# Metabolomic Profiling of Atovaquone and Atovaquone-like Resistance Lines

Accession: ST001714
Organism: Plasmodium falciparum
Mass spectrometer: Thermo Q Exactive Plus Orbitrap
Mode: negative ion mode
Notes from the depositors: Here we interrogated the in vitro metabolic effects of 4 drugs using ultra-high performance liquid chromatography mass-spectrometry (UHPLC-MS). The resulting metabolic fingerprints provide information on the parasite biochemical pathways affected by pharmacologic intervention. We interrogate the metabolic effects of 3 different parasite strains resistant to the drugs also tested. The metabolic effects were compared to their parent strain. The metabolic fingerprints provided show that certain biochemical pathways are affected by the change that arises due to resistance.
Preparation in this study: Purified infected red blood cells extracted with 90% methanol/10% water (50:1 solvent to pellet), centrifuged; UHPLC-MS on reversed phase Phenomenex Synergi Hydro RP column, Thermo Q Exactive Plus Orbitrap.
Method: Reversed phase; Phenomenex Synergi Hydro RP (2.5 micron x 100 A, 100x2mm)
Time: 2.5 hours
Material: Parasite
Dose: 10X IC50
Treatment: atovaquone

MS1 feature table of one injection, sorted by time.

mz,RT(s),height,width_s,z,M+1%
401.215,1143,1.9e5,6,-,-
595.397,1143,8.9e4,6,-,-
402.212,1144,3.8e5,6,1,18
590.370,1144,1.2e5,4,-,-
399.201,1144,9.8e4,6,-,-
523.339,1144,8.8e4,6,-,-
309.219,1145,4.5e5,8,1,18
935.226,1145,4.0e5,38,1,55
278.176,1145,3.1e5,11,-,-
309.171,1145,2.5e5,9,1,18
311.975,1145,2.3e5,5,-,-
313.250,1145,2.3e5,6,1,20
467.109,1145,2.1e5,30,-,-
318.192,1145,1.9e5,7,-,-
368.245,1145,1.9e5,24,-,-
366.229,1145,1.7e5,36,1,22
378.190,1145,1.2e5,6,-,-
392.206,1145,1.1e5,7,-,-
362.217,1145,1.1e5,8,-,-
593.418,1145,9.4e4,8,-,-
372.220,1145,9.4e4,6,-,-
279.160,1145,8.8e4,6,-,-
283.239,1145,6.6e5,6,1,17
319.216,1145,4.4e5,5,1,16
371.292,1145,3.3e5,6,1,23
423.323,1145,3.2e5,12,1,25
645.460,1145,3.1e5,5,1,41
335.211,1145,2.8e5,10,1,14
418.316,1145,2.2e5,8,1,21
596.538,1145,1.9e5,5,1,39
349.226,1145,1.6e5,5,-,-
373.312,1145,1.4e5,8,-,-
346.224,1145,1.4e5,8,-,-
258.207,1145,1.3e5,7,-,-
510.391,1145,1.3e5,7,1,33
416.227,1145,1.2e5,6,-,-
610.444,1145,9.7e4,6,-,-
374.309,1146,6.0e5,8,1,20
396.323,1146,3.2e5,5,1,24
394.294,1146,1.8e5,8,-,-
459.270,1146,1.6e5,5,-,-
642.449,1146,1.4e5,5,1,42
659.476,1146,9.6e4,5,-,-
337.287,1146,9.5e4,8,-,-
575.418,1146,4.9e5,6,1,35
702.518,1146,4.5e5,5,1,43
697.539,1146,4.0e5,5,1,41
384.243,1146,3.5e5,5,1,23
480.217,1146,2.0e5,7,1,22
508.376,1146,1.0e5,10,1,35
661.564,1146,9.6e4,5,1,44
373.271,1147,4.3e5,12,1,24
313.214,1147,2.7e5,9,1,16
411.262,1147,1.7e5,6,-,-
417.319,1147,1.0e5,6,-,-
484.412,1147,9.9e4,6,-,-
428.313,1147,6.3e5,8,1,25
412.271,1147,2.2e5,9,1,25
413.339,1147,1.4e5,9,-,-
268.228,1147,9.9e4,5,-,-
448.326,1148,1.8e5,9,1,25
636.460,1148,9.9e4,7,-,-
447.330,1148,8.9e4,8,-,-
625.434,1149,9.0e4,4,1,50
496.339,1149,1.5e5,6,1,29
329.209,1149,1.0e5,8,-,-
442.318,1149,8.9e4,10,-,-
269.187,1150,4.2e5,6,1,17
318.184,1150,2.9e5,12,1,20
303.229,1150,2.2e5,6,-,-
726.496,1150,2.1e5,5,1,50
368.292,1150,1.9e5,8,1,25
690.366,1150,1.4e5,5,1,44
555.297,1150,1.0e5,6,-,-
579.511,1150,1.0e5,5,1,39
316.249,1151,4.6e5,6,1,20
501.250,1151,4.0e5,6,1,36
459.203,1151,3.7e5,6,1,29
509.360,1151,3.5e5,7,1,29
493.365,1151,3.2e5,6,1,31
640.350,1151,2.8e5,6,1,44
302.189,1151,2.7e5,6,-,-
449.174,1151,2.0e5,6,1,27
356.245,1151,1.8e5,44,1,19
656.381,1151,1.7e5,5,1,46
354.265,1151,1.6e5,7,1,24
457.187,1151,1.6e5,6,1,33
256.228,1151,1.5e5,6,-,-
362.255,1151,1.3e5,7,-,-
302.234,1151,1.0e5,8,-,-
426.323,1151,9.6e4,6,-,-
279.124,1151,9.3e4,6,-,-
580.433,1151,1.1e5,6,1,44
304.186,1151,1.0e5,5,-,-
395.328,1152,2.5e5,6,1,27
389.258,1152,2.2e5,5,1,22
471.381,1152,1.0e5,8,-,-
494.970,1153,3.6e5,5,1,11
322.203,1153,1.1e5,41,-,-
333.219,1153,9.9e4,5,-,-
